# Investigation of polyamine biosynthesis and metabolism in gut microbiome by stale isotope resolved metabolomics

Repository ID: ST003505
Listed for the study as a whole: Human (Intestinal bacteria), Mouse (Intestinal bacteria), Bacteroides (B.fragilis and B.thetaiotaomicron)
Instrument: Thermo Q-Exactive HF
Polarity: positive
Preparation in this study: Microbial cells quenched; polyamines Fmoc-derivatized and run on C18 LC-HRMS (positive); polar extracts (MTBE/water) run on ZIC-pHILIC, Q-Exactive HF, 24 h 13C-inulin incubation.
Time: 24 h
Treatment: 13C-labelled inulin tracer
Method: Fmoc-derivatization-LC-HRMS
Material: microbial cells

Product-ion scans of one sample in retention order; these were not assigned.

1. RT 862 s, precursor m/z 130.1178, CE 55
BEGIN PEAKS
88.113 = 100
89.116 = 4
END PEAKS

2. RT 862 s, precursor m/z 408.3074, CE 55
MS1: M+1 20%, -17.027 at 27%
BEGIN PEAKS
53.038 = 9
57.071 = 16
81.019 = 100
89.060 = 46
94.027 = 80
108.042 = 12
147.907 = 12
369.865 = 13
371.212 = 11
END PEAKS

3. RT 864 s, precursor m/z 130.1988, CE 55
BEGIN PEAKS
86.097 = 4
88.113 = 100
END PEAKS

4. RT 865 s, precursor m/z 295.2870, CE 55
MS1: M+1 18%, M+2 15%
BEGIN PEAKS
88.112 = 42
130.159 = 100
131.163 = 5
END PEAKS

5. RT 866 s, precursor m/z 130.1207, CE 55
BEGIN PEAKS
86.097 = 2
88.112 = 100
END PEAKS

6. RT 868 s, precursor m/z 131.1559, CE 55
BEGIN PEAKS
86.097 = 3
88.113 = 100
89.116 = 13
END PEAKS

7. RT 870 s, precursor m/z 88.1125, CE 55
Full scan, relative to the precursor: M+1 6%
BEGIN PEAKS
53.003 = 1
61.029 = 17
72.045 = 7
88.112 = 100
END PEAKS

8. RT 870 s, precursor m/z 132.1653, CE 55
BEGIN PEAKS
86.097 = 2
87.100 = 3
88.112 = 60
89.116 = 100
90.119 = 5
132.166 = 11
END PEAKS

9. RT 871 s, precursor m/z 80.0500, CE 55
BEGIN PEAKS
53.039 = 3
63.999 = 1
80.050 = 100
END PEAKS

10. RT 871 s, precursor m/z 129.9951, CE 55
BEGIN PEAKS
88.112 = 100
89.116 = 3
END PEAKS

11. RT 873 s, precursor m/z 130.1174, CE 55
BEGIN PEAKS
86.097 = 4
88.113 = 100
89.116 = 5
END PEAKS

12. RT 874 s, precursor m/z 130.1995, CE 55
BEGIN PEAKS
86.097 = 4
88.112 = 100
89.116 = 5
END PEAKS

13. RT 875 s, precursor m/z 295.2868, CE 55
BEGIN PEAKS
88.112 = 40
130.159 = 100
131.162 = 7
END PEAKS

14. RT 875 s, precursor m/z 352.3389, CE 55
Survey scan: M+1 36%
BEGIN PEAKS
57.071 = 8
59.032 = 10
61.011 = 10
69.071 = 11
75.027 = 12
77.042 = 100
79.022 = 39
81.001 = 10
91.058 = 72
93.037 = 99
95.016 = 25
100.058 = 16
114.073 = 8
116.053 = 14
END PEAKS

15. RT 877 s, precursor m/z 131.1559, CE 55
BEGIN PEAKS
86.097 = 3
88.113 = 100
89.116 = 10
END PEAKS

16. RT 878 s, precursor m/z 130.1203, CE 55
BEGIN PEAKS
88.112 = 100
89.116 = 3
END PEAKS

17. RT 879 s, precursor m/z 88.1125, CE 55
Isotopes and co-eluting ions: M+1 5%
BEGIN PEAKS
53.003 = 1
61.029 = 18
70.066 = 1
72.045 = 7
88.113 = 100
END PEAKS

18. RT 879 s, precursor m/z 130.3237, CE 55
BEGIN PEAKS
88.113 = 100
89.116 = 4
END PEAKS

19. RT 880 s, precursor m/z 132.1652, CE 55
BEGIN PEAKS
86.097 = 2
87.100 = 3
88.113 = 59
89.116 = 100
90.119 = 5
132.166 = 11
END PEAKS

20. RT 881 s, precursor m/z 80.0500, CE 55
BEGIN PEAKS
53.039 = 3
63.998 = 1
80.050 = 100
END PEAKS

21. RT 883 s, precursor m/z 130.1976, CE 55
BEGIN PEAKS
86.097 = 4
88.112 = 100
89.116 = 5
END PEAKS

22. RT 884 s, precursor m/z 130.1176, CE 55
BEGIN PEAKS
88.112 = 100
END PEAKS

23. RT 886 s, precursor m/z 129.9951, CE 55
BEGIN PEAKS
86.097 = 3
88.112 = 100
END PEAKS

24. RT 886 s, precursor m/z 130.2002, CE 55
BEGIN PEAKS
86.097 = 3
88.112 = 100
89.116 = 5
END PEAKS

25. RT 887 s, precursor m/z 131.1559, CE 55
BEGIN PEAKS
88.113 = 100
89.116 = 9
END PEAKS

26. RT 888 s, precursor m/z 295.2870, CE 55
BEGIN PEAKS
88.112 = 40
130.159 = 100
131.162 = 4
END PEAKS

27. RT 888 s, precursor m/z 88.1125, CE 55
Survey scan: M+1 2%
BEGIN PEAKS
53.003 = 2
60.040 = 1
61.029 = 31
70.066 = 2
72.045 = 3
77.050 = 1
88.112 = 100
END PEAKS

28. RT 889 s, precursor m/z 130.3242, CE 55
BEGIN PEAKS
88.112 = 100
89.116 = 4
END PEAKS

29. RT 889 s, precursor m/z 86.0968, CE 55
BEGIN PEAKS
53.003 = 2
57.071 = 2
58.066 = 59
67.055 = 4
69.071 = 5
86.097 = 100
END PEAKS

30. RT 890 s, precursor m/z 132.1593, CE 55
BEGIN PEAKS
88.113 = 47
89.116 = 100
92.029 = 3
101.003 = 3
111.092 = 2
END PEAKS
